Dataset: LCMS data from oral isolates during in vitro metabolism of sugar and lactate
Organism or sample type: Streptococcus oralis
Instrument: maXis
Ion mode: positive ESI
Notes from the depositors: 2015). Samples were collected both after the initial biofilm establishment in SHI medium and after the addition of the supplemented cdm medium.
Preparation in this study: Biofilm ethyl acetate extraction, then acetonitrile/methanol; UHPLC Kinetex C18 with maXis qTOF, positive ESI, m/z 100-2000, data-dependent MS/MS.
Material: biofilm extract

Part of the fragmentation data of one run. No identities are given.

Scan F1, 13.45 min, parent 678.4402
mz_array: [143.080, 150.125, 158.967, 226.950, 271.983, 277.140, 311.293, 352.897, 404.909, 463.305, 489.318, 612.024, 659.890, 678.441]
intensity_array: [14, 21, 12, 17, 12, 12, 15, 14, 13, 43, 28, 13, 12, 100]

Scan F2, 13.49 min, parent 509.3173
mz_array: [150.963, 171.067, 183.175, 203.068, 256.259, 283.261, 306.894, 353.919, 376.921, 467.355, 492.549, 507.426, 507.475, 509.317]
intensity_array: [16, 15, 17, 16, 29, 33, 15, 16, 16, 15, 16, 16, 25, 100]

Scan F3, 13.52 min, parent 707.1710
mz_array: [135.002, 184.073, 200.953, 294.934, 336.935, 406.155, 430.908, 495.266, 551.329, 564.545, 663.453, 704.568, 705.577, 707.166]
intensity_array: [18, 54, 11, 10, 13, 9, 9, 17, 11, 13, 12, 12, 14, 100]

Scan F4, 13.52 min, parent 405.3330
mz_array: [109.104, 119.084, 135.001, 149.025, 157.098, 200.955, 203.065, 239.175, 271.035, 362.336, 363.344, 391.750, 403.165, 405.333]
intensity_array: [13, 13, 12, 14, 14, 11, 12, 16, 11, 23, 15, 15, 12, 100]

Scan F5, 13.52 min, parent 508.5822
mz_array: [136.006, 163.108, 226.944, 270.315, 297.156, 304.970, 441.294, 442.296, 464.358, 464.424, 505.520, 506.468, 506.562, 508.581]
intensity_array: [11, 14, 15, 13, 13, 12, 19, 13, 26, 13, 11, 40, 17, 100]

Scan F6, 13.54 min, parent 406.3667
mz_array: [109.973, 116.048, 135.001, 161.134, 184.075, 200.955, 230.901, 271.980, 280.883, 345.319, 362.145, 404.333, 404.405, 406.364]
intensity_array: [8, 8, 26, 10, 13, 14, 10, 11, 9, 10, 8, 10, 9, 100]

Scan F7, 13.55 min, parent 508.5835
mz_array: [184.891, 284.316, 322.713, 441.294, 442.300, 443.306, 464.357, 465.359, 466.359, 492.546, 506.386, 506.473, 506.568, 508.579]
intensity_array: [18, 10, 10, 57, 40, 11, 24, 20, 12, 11, 12, 21, 10, 100]

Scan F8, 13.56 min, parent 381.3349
mz_array: [150.132, 158.963, 162.058, 175.948, 175.967, 226.956, 243.940, 248.137, 261.134, 268.965, 322.860, 338.332, 367.365, 381.333]
intensity_array: [6, 5, 6, 7, 6, 5, 14, 6, 5, 6, 6, 6, 5, 100]

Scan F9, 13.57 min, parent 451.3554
mz_array: [132.985, 184.073, 218.921, 224.146, 226.954, 229.156, 255.874, 337.841, 381.362, 448.371, 449.200, 449.243, 449.341, 451.354]
intensity_array: [9, 8, 14, 8, 9, 8, 9, 10, 9, 12, 8, 8, 31, 100]

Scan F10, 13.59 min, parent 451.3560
mz_array: [159.967, 185.114, 241.155, 259.067, 298.932, 315.182, 380.911, 386.142, 412.123, 448.109, 448.384, 449.261, 449.339, 451.353]
intensity_array: [15, 12, 13, 12, 16, 15, 15, 12, 19, 14, 14, 15, 45, 100]

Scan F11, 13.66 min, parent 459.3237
mz_array: [155.153, 183.172, 265.971, 373.359, 412.347, 419.304, 438.096, 453.979, 456.465, 457.274, 457.309, 457.338, 457.363, 459.321]
intensity_array: [24, 31, 27, 24, 25, 49, 28, 29, 39, 44, 36, 26, 37, 100]

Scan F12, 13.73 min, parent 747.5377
mz_array: [200.115, 200.949, 378.991, 472.878, 540.802, 676.987, 679.546, 679.672, 680.554, 681.548, 728.529, 743.594, 744.505, 747.537]
intensity_array: [8, 11, 8, 7, 7, 7, 100, 8, 34, 25, 8, 9, 7, 11]

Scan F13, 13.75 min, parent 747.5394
mz_array: [127.044, 226.955, 423.220, 475.967, 479.869, 608.881, 679.549, 680.553, 681.554, 681.656, 682.794, 743.816, 744.818, 745.037]
intensity_array: [22, 22, 14, 16, 14, 14, 100, 31, 14, 19, 15, 16, 14, 16]

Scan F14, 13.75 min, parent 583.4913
mz_array: [136.114, 150.126, 151.136, 172.118, 187.148, 218.921, 226.948, 243.943, 379.118, 379.915, 400.268, 447.940, 451.361, 583.487]
intensity_array: [17, 27, 16, 14, 14, 15, 23, 20, 14, 16, 16, 16, 14, 100]

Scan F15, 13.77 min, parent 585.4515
mz_array: [150.130, 158.958, 226.957, 243.943, 284.295, 362.923, 556.436, 582.018, 583.325, 583.412, 583.435, 583.492, 583.548, 585.447]
intensity_array: [35, 13, 33, 13, 14, 17, 13, 14, 13, 12, 15, 100, 15, 56]

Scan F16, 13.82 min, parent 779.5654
mz_array: [150.128, 200.951, 217.100, 226.951, 341.197, 352.892, 371.750, 456.068, 488.879, 560.425, 573.875, 709.813, 776.576, 779.566]
intensity_array: [18, 17, 15, 23, 16, 15, 15, 16, 16, 15, 19, 23, 18, 100]

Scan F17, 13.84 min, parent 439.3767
mz_array: [227.955, 245.230, 301.221, 317.227, 349.287, 391.332, 401.027, 421.339, 436.408, 437.234, 437.336, 437.376, 437.803, 439.375]
intensity_array: [3, 3, 4, 3, 4, 3, 6, 3, 3, 9, 4, 4, 3, 100]

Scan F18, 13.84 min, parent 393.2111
mz_array: [161.129, 167.999, 256.061, 257.037, 259.080, 261.015, 325.238, 349.202, 350.240, 362.196, 366.995, 391.187, 391.289, 393.207]
intensity_array: [10, 7, 9, 13, 7, 6, 8, 9, 9, 7, 6, 8, 7, 100]

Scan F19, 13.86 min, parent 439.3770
mz_array: [132.107, 135.003, 136.120, 137.139, 148.937, 167.991, 215.186, 216.920, 218.927, 302.213, 405.345, 420.253, 437.355, 439.376]
intensity_array: [7, 6, 6, 7, 6, 5, 6, 8, 6, 6, 6, 5, 7, 100]

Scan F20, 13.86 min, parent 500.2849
mz_array: [158.963, 226.951, 265.964, 310.308, 362.923, 375.277, 457.353, 458.355, 459.327, 461.339, 462.337, 497.579, 498.581, 500.282]
intensity_array: [6, 15, 4, 10, 12, 4, 7, 4, 6, 24, 8, 8, 6, 100]

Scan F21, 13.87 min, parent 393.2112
mz_array: [108.003, 150.123, 158.962, 158.982, 167.994, 169.986, 222.184, 226.951, 255.062, 383.393, 391.193, 391.333, 391.400, 393.208]
intensity_array: [9, 10, 22, 9, 11, 10, 9, 8, 8, 12, 10, 13, 8, 100]

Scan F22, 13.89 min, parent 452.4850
mz_array: [85.099, 135.005, 145.101, 158.959, 167.997, 178.992, 195.959, 200.206, 228.233, 259.125, 337.860, 345.219, 450.420, 452.482]
intensity_array: [8, 8, 10, 8, 8, 8, 9, 8, 16, 9, 9, 9, 10, 100]

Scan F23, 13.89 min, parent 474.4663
mz_array: [310.311, 311.313, 474.462]
intensity_array: [100, 11, 2]

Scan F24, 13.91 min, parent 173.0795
mz_array: [145.078, 148.998, 156.871, 159.088, 160.098, 161.119, 170.098, 173.079]
intensity_array: [6, 4, 2, 4, 3, 4, 5, 100]

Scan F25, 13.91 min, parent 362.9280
mz_array: [90.976, 129.984, 150.132, 158.963, 159.962, 167.994, 177.162, 221.017, 226.951, 227.955, 262.164, 271.943, 360.338, 360.391]
intensity_array: [12, 10, 20, 100, 11, 10, 11, 10, 58, 10, 12, 11, 11, 10]

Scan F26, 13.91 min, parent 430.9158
mz_array: [158.963, 167.989, 173.127, 175.152, 183.118, 226.951, 227.028, 266.188, 267.208, 284.960, 301.142, 349.176, 362.945, 429.319]
intensity_array: [18, 9, 8, 9, 7, 100, 9, 8, 18, 10, 7, 7, 10, 27]

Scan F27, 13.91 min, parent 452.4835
mz_array: [95.086, 102.090, 159.105, 214.249, 228.234, 242.281, 256.261, 284.295, 302.224, 311.258, 327.352, 450.325, 450.403, 452.481]
intensity_array: [9, 8, 8, 8, 32, 9, 7, 7, 7, 7, 8, 7, 10, 100]

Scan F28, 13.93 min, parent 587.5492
mz_array: [135.007, 167.994, 200.955, 216.924, 226.946, 270.976, 333.273, 349.161, 352.905, 381.129, 584.590, 585.474, 585.521, 587.545]
intensity_array: [11, 10, 9, 9, 31, 13, 10, 11, 13, 10, 9, 42, 20, 100]

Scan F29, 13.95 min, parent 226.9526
mz_array: [90.976, 111.117, 123.118, 125.130, 128.148, 158.966, 161.107, 161.170, 184.204, 185.106, 186.134, 209.108, 212.126, 225.137]
intensity_array: [30, 40, 33, 42, 36, 100, 32, 30, 91, 32, 32, 28, 28, 29]

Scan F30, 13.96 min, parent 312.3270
mz_array: [158.960, 175.032, 202.855, 226.951, 228.963, 242.861, 243.942, 253.273, 268.196, 268.300, 295.129, 297.129, 298.152, 312.326]
intensity_array: [7, 11, 7, 10, 13, 10, 10, 10, 8, 8, 11, 13, 8, 100]
